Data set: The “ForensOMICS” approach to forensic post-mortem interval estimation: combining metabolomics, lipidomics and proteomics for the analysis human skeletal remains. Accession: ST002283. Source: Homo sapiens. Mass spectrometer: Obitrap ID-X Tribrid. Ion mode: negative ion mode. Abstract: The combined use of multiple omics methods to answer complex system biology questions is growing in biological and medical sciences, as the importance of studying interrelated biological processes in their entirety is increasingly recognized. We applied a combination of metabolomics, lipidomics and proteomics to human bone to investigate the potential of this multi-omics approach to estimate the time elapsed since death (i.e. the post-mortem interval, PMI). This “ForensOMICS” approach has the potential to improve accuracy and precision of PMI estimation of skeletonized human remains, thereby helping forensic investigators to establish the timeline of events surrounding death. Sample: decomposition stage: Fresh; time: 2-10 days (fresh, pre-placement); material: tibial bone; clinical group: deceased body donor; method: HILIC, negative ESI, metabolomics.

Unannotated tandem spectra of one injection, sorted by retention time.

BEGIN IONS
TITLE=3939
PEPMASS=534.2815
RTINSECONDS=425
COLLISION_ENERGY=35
173.103 97
182.898 80
321.145 95
498.303 100
END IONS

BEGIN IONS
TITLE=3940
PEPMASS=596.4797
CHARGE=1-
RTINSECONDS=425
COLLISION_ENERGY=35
80.631 19
80.776 19
111.673 19
147.273 22
147.283 24
147.293 31
147.301 33
147.311 100
147.320 45
147.330 30
147.339 21
173.401 42
173.410 97
190.279 20
243.658 22
297.738 20
388.388 20
506.326 25
END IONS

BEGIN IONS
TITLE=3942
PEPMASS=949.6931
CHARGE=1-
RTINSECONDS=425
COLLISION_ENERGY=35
125.096 16
129.055 22
181.122 14
187.097 13
218.237 6
225.112 18
243.122 14
250.730 8
255.231 50
281.247 52
499.363 15
525.378 16
555.388 19
581.406 14
643.415 8
763.607 50
819.631 100
949.681 78
END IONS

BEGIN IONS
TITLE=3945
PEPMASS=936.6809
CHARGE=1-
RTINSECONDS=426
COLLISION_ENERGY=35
98.934 47
106.930 46
108.049 46
164.928 67
272.181 69
294.211 87
315.179 73
572.878 77
620.565 97
831.151 77
923.925 100
END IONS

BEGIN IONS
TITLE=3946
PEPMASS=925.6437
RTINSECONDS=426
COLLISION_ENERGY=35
100.087 62
102.106 53
123.965 63
128.927 71
136.986 76
158.049 66
161.036 81
197.962 73
427.107 100
439.371 89
458.887 82
468.771 90
499.913 94
678.851 95
701.135 90
END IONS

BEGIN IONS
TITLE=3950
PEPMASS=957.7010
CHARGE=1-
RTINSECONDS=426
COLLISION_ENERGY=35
99.904 21
143.051 26
171.078 36
237.852 37
281.247 100
415.162 36
418.203 39
793.978 40
889.616 48
913.707 70
957.691 72
END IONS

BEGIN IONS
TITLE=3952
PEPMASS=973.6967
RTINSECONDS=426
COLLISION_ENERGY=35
127.039 66
169.854 31
174.144 32
255.231 51
281.247 100
324.910 39
360.368 39
558.764 40
741.838 47
795.558 53
843.633 63
973.706 75
END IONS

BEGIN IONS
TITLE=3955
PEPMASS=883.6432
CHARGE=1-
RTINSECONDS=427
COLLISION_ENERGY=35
96.013 25
215.838 46
228.861 48
303.818 43
679.414 54
705.495 100
750.221 53
819.587 63
END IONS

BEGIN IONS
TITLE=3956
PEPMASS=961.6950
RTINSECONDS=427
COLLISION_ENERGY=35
102.079 27
151.066 38
156.196 36
157.951 37
234.018 57
238.268 46
255.232 100
354.972 50
376.106 68
414.689 51
546.867 52
END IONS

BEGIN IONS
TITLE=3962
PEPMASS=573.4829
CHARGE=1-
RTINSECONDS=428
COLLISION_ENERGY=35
158.032 77
161.078 73
202.947 81
270.828 89
335.387 90
344.762 78
381.883 100
END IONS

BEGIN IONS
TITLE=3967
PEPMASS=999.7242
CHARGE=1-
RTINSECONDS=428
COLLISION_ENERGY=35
121.847 15
124.862 17
128.987 15
137.926 17
143.872 16
151.954 15
166.961 18
169.122 21
197.779 17
255.232 100
283.776 19
295.227 35
297.242 28
489.921 20
563.616 23
595.073 24
832.274 20
999.710 94
END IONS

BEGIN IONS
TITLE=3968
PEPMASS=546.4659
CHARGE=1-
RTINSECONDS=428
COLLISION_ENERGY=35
130.077 21
173.094 22
339.809 23
352.810 22
449.671 26
459.329 23
482.297 60
500.308 100
509.882 22
END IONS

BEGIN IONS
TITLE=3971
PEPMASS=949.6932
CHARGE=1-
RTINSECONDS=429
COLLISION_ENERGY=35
125.096 21
129.055 16
181.122 14
229.110 10
243.122 10
255.231 65
281.247 60
305.091 11
311.684 11
499.363 16
508.749 12
525.379 17
555.385 18
581.402 12
676.195 11
763.605 39
819.631 100
949.687 69
END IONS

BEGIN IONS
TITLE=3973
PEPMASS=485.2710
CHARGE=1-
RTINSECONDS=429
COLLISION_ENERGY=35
100.933 40
115.920 27
116.928 85
153.022 35
174.789 11
175.956 12
204.026 12
279.088 12
363.047 12
485.272 100
END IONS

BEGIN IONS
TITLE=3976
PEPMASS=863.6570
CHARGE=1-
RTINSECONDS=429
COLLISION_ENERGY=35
91.925 3
128.104 4
184.009 5
186.840 4
218.184 5
281.247 50
364.929 5
599.413 6
621.758 6
793.779 5
863.658 100
END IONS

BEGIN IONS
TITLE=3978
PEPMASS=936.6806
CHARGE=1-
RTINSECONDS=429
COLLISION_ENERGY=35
98.032 34
118.972 36
126.048 37
149.084 49
219.161 50
287.317 54
296.109 54
420.184 55
792.121 52
936.689 100
END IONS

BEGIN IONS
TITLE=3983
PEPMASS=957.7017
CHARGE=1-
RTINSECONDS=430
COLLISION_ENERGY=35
98.027 6
98.868 8
108.011 12
121.079 10
121.831 9
122.005 11
128.001 9
134.838 11
161.871 12
281.247 42
448.963 22
573.761 18
688.214 18
889.619 17
913.711 100
957.694 40
END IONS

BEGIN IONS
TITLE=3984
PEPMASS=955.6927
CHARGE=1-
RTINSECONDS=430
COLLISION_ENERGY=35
98.911 15
156.986 16
158.927 14
161.967 17
165.867 16
181.122 29
243.124 18
255.232 36
270.707 19
281.249 34
284.272 19
291.923 21
303.804 23
819.633 73
871.011 22
887.619 100
909.646 38
955.694 34
END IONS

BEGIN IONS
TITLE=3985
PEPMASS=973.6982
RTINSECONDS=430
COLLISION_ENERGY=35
127.039 14
197.117 17
198.994 13
252.298 13
267.074 14
281.247 53
335.953 14
342.920 15
424.869 17
500.175 15
519.449 15
564.027 16
795.562 29
826.106 15
843.631 100
874.912 17
909.648 21
973.701 35
END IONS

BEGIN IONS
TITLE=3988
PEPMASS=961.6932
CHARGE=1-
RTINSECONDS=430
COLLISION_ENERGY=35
155.837 61
170.882 63
281.246 100
295.043 68
408.130 74
714.449 73
915.696 85
END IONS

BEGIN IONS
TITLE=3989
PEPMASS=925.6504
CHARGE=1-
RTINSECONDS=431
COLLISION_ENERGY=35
110.899 63
117.147 76
126.032 67
166.835 70
226.028 84
243.016 99
268.758 96
428.931 99
789.423 100
END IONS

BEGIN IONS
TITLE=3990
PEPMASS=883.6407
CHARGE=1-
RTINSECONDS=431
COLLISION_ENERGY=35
93.881 17
96.027 22
105.886 23
108.847 23
117.902 21
119.143 24
122.868 30
126.014 26
127.133 26
134.889 29
186.903 33
280.766 36
281.247 37
385.661 38
451.759 34
643.441 47
705.496 100
END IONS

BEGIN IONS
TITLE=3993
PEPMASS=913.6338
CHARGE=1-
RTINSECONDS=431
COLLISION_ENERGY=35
142.999 10
144.923 9
163.112 14
181.123 25
207.101 13
223.780 11
225.112 21
281.247 42
581.402 27
777.540 15
845.647 52
867.602 28
869.501 15
913.637 100
END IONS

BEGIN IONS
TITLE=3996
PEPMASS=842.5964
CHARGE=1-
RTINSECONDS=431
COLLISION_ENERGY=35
135.115 35
174.965 38
258.165 37
320.881 46
329.315 43
706.501 55
796.561 100
810.919 42
812.781 42
END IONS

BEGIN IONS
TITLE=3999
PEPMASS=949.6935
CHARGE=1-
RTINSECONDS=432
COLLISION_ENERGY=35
125.097 19
129.055 37
132.876 18
136.120 21
171.968 22
203.782 24
255.231 54
281.248 55
310.915 23
311.039 26
376.805 33
410.308 26
647.173 28
735.361 26
763.608 34
819.626 56
881.326 31
949.685 100
END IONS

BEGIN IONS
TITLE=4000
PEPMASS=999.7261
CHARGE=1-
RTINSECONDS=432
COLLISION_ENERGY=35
99.893 21
116.063 29
117.973 30
127.902 31
151.130 35
163.063 33
167.141 38
255.231 100
281.247 56
311.116 60
346.955 61
466.251 46
487.972 46
524.441 44
END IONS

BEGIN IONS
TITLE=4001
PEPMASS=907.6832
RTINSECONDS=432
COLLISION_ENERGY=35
99.022 32
101.003 37
112.902 33
115.076 69
121.025 44
125.097 77
150.188 43
253.217 56
255.233 91
275.242 55
357.392 61
381.260 73
639.495 66
668.592 68
729.433 62
814.228 67
907.678 100
END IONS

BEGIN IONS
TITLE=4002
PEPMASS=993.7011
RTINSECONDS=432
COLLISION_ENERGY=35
106.138 7
106.860 7
126.860 9
134.930 9
143.823 9
165.110 11
243.228 11
281.247 13
346.377 13
457.459 12
637.524 14
683.331 14
950.119 15
989.566 14
993.704 100
END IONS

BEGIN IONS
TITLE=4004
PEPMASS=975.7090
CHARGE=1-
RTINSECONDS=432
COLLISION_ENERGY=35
97.036 10
105.953 13
125.097 31
144.884 19
171.168 17
181.123 17
213.112 21
255.231 31
281.247 100
286.751 19
351.135 20
354.382 21
660.003 25
789.620 31
845.647 71
975.700 38
END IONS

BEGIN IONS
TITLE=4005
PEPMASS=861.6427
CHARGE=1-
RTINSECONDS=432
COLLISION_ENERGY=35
94.894 17
155.945 25
173.158 26
238.191 27
255.232 34
281.247 100
314.387 26
376.097 28
376.253 32
414.301 31
616.088 33
END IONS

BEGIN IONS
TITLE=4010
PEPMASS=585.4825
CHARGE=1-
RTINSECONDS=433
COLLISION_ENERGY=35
99.021 32
136.032 32
138.046 33
139.006 100
162.068 38
334.998 36
406.015 35
436.880 38
480.398 36
END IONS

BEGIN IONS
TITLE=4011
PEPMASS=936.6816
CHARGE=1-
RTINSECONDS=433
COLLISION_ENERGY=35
216.801 71
232.190 66
251.211 66
255.232 76
265.740 67
281.246 100
288.277 65
316.049 71
323.198 71
332.371 70
399.658 65
439.767 72
449.716 71
485.510 83
492.522 77
495.471 84
501.813 69
936.686 75
END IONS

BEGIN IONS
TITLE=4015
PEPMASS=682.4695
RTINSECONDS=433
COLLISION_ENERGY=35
100.933 89
115.920 56
158.974 100
276.732 7
361.083 9
END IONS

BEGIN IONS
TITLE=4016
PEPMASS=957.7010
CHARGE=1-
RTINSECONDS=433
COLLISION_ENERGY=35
105.021 31
120.039 43
125.863 41
147.128 46
155.800 43
166.063 49
255.232 57
335.373 59
366.134 65
441.072 54
603.927 68
616.098 62
957.695 100
END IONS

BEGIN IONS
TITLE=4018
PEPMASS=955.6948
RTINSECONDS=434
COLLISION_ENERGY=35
111.878 28
116.853 36
129.153 32
255.231 76
277.308 41
391.913 48
638.781 55
768.301 52
777.533 69
887.621 65
896.880 58
909.646 100
912.386 47
955.695 70
END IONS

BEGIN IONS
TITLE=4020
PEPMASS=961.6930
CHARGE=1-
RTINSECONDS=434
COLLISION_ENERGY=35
96.980 31
112.989 40
114.924 42
117.965 41
120.069 56
129.840 54
131.069 41
145.928 50
207.188 51
224.783 54
253.215 79
281.247 100
356.069 60
393.066 60
541.782 86
673.216 66
842.880 66
END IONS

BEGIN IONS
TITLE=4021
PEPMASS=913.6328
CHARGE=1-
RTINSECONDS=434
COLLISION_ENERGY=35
107.940 10
122.162 11
123.956 11
176.840 12
181.122 24
207.101 19
218.931 14
274.712 16
281.247 43
418.399 16
449.551 16
564.151 13
723.074 15
806.855 15
812.408 17
845.646 81
867.600 48
913.635 100
END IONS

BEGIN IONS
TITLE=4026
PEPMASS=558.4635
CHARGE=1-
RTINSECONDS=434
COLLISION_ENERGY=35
72.042 41
77.052 32
85.965 36
87.903 32
93.909 31
387.291 34
558.463 100
END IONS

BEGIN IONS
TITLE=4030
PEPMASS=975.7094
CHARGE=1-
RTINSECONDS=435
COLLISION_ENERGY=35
98.888 18
115.076 22
115.866 23
129.055 30
155.030 33
156.960 30
232.888 37
280.901 37
281.247 100
396.282 37
412.918 37
426.029 41
507.374 37
621.621 48
845.642 51
854.801 37
866.990 44
975.704 62
END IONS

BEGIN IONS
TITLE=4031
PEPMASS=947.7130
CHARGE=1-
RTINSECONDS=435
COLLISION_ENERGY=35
115.076 56
144.116 27
144.126 31
166.145 28
242.979 30
255.231 100
281.247 66
368.843 34
403.212 30
777.586 35
819.628 79
833.614 33
873.762 37
END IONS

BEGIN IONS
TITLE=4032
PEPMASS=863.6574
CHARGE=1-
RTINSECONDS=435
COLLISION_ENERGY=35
95.074 9
102.872 10
111.063 12
120.905 15
163.978 17
175.132 14
253.269 17
255.232 30
255.740 18
281.247 33
439.409 19
495.606 19
608.410 19
863.657 100
END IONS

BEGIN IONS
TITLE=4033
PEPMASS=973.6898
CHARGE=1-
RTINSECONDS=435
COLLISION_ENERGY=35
105.882 23
125.988 29
185.935 35
247.263 42
281.247 72
345.057 44
402.821 42
795.558 100
END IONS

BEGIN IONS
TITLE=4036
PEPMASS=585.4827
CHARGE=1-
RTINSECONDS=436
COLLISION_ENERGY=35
128.017 33
139.006 100
142.844 30
155.102 29
END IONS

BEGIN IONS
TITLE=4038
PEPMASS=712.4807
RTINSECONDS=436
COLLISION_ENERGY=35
81.949 28
100.934 92
115.921 75
158.976 100
253.779 27
387.159 27
438.147 28
END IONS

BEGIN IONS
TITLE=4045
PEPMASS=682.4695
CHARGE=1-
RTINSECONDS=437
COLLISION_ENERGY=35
100.933 89
106.134 5
115.920 60
158.974 100
200.060 6
243.181 5
262.956 6
268.770 6
351.719 5
439.967 5
638.139 6
END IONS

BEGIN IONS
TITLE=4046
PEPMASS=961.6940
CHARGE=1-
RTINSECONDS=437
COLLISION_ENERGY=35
96.935 32
104.021 31
160.800 48
208.896 47
235.821 44
253.217 54
255.230 49
273.940 53
281.248 100
281.988 50
284.321 50
310.086 62
338.047 55
464.795 58
504.546 64
847.024 70
END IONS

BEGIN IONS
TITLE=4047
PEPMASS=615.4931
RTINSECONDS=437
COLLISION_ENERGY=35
95.952 75
96.084 75
101.036 72
172.794 69
234.171 89
246.285 81
272.756 100
314.313 76
393.445 86
441.166 74
458.061 78
END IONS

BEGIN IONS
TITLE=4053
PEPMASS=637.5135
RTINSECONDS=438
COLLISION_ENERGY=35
84.009 38
112.985 100
154.975 14
190.053 18
273.281 17
310.686 17
399.927 18
499.301 15
552.500 24
END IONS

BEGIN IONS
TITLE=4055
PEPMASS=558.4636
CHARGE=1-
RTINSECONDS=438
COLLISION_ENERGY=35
165.025 82
211.247 86
234.166 91
340.955 84
491.913 100
END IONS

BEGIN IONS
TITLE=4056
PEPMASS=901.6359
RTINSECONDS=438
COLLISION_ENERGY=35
99.136 14
141.973 17
169.123 26
181.229 20
276.989 25
279.887 24
281.248 34
333.079 28
382.917 24
592.663 24
626.749 24
749.788 24
833.646 100
881.555 24
881.937 25
901.635 55
END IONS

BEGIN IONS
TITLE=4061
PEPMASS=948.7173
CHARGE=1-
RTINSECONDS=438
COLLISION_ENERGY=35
112.866 22
115.076 48
115.131 25
115.920 31
121.898 25
162.904 33
179.952 33
210.039 37
229.246 38
239.224 34
249.116 39
254.040 37
255.231 100
281.247 79
418.289 47
505.262 50
777.576 56
819.630 77
END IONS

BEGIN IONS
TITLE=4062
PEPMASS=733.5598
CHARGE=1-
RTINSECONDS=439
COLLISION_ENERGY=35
97.065 56
159.065 30
215.091 22
233.102 24
255.232 76
259.907 14
279.231 44
281.248 17
463.286 12
469.315 18
471.331 59
495.331 23
497.345 20
555.336 16
627.517 17
687.433 52
687.575 23
733.559 100
END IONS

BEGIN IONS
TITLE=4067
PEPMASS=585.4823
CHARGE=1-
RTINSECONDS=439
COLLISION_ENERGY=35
103.848 31
118.039 37
139.006 100
268.790 34
318.370 34
387.685 42
435.997 38
541.575 38
END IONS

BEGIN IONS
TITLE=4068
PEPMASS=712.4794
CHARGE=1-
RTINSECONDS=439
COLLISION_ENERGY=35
100.934 93
115.921 47
158.976 100
560.636 19
END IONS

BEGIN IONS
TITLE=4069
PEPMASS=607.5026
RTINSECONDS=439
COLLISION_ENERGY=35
88.988 3
125.060 4
195.138 8
206.057 4
219.138 20
223.133 35
236.105 3
247.133 18
249.148 3
263.127 5
267.270 5
269.283 6
280.094 11
291.122 26
337.164 100
477.107 3
504.344 16
561.414 8
END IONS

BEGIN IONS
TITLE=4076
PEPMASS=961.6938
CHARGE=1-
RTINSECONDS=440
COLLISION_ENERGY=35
102.040 40
105.888 42
110.140 41
120.835 47
123.994 46
126.850 49
127.133 58
142.908 57
178.980 67
202.113 76
253.215 100
293.211 75
304.727 76
320.091 79
446.749 79
495.425 93
784.989 77
828.970 78
END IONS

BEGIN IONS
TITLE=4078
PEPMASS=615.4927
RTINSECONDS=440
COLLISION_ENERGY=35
87.986 87
100.988 96
190.968 75
473.580 100
613.250 90
END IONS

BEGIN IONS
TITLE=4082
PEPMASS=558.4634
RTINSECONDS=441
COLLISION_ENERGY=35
75.435 9
83.331 8
94.087 8
101.164 8
107.500 10
110.762 9
138.700 9
173.407 100
227.698 9
276.086 10
388.148 9
END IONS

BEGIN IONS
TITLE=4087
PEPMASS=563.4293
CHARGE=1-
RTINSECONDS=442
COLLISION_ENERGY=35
100.933 3
138.817 3
148.121 3
158.975 4
163.071 3
164.083 3
172.949 3
249.148 4
293.138 7
405.768 3
520.106 3
536.806 3
563.430 100
END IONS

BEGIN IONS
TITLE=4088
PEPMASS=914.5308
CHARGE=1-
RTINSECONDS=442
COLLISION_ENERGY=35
93.123 6
95.856 5
112.985 100
116.028 8
120.160 8
121.024 7
127.901 9
180.972 16
202.176 9
218.216 10
271.077 10
329.166 11
699.094 11
846.647 27
END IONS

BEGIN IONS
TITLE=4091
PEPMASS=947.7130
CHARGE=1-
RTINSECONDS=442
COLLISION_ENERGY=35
116.081 19
127.042 20
170.884 28
171.102 37
193.943 24
248.764 32
255.232 100
281.247 64
609.232 36
694.975 36
END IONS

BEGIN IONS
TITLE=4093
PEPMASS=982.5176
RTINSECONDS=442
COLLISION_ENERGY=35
112.985 100
180.972 19
201.763 16
307.263 20
401.012 22
408.736 21
443.242 20
647.819 23
784.364 20
976.395 23
END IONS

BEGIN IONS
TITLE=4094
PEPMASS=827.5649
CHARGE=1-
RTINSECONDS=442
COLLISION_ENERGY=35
103.875 42
169.179 52
190.226 63
193.247 55
207.012 54
237.041 61
348.381 65
349.842 69
441.311 67
462.993 64
581.765 70
827.562 100
END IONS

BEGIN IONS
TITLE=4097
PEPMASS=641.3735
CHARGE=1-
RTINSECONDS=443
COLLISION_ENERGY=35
100.013 16
124.129 16
129.025 16
286.061 20
356.409 17
431.526 16
439.212 17
451.179 17
463.271 34
464.272 21
465.271 69
507.320 59
513.400 17
522.578 18
547.727 16
597.370 100
END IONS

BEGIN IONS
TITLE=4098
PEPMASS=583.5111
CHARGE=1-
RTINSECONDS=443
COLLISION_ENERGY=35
116.964 46
139.006 100
167.886 45
208.063 43
255.767 53
343.213 45
346.047 42
449.267 44
471.725 45
489.883 43
549.679 46
END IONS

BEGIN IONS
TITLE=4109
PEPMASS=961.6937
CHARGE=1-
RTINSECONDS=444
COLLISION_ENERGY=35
104.919 31
109.048 30
153.117 44
196.861 50
196.966 46
222.955 49
255.231 53
255.956 49
268.710 52
276.793 48
281.246 100
292.949 57
337.933 61
376.102 61
593.524 46
614.876 51
636.941 60
820.019 55
END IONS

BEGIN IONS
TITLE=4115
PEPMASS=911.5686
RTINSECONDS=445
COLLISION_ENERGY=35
99.029 8
112.985 100
134.823 10
135.964 10
143.066 11
152.987 12
160.185 12
180.971 26
280.277 17
283.889 16
338.156 12
684.489 17
715.573 67
END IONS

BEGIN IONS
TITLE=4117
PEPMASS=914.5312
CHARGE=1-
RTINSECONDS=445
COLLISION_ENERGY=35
101.122 8
112.985 100
153.839 13
281.246 15
543.743 15
846.651 38
862.860 14
897.998 13
END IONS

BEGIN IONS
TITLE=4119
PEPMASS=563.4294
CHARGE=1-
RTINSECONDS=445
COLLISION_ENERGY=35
165.045 6
230.107 8
243.869 7
249.150 9
329.760 7
392.441 8
429.917 6
487.162 8
563.430 100
END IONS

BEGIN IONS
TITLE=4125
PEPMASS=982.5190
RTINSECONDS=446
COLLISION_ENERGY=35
103.903 24
109.090 29
112.985 100
183.021 45
185.066 37
294.744 45
360.122 37
420.920 42
426.378 41
END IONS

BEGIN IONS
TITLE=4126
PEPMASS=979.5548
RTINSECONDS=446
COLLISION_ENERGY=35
112.985 100
119.002 22
121.157 19
126.906 20
164.101 24
258.933 33
380.020 28
663.542 29
END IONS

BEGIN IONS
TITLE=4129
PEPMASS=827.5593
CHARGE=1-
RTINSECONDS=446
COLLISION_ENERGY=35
96.959 100
122.091 12
767.610 24
827.563 64
END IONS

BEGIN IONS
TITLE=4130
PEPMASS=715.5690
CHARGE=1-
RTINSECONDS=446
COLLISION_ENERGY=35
108.873 29
162.170 33
228.988 29
291.134 30
362.015 29
372.825 27
457.212 30
715.578 100
END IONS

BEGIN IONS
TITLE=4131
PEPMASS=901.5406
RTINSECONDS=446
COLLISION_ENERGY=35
102.956 87
103.020 48
107.958 51
153.852 81
247.195 81
277.765 91
312.051 87
451.250 91
492.173 91
537.744 93
714.930 100
END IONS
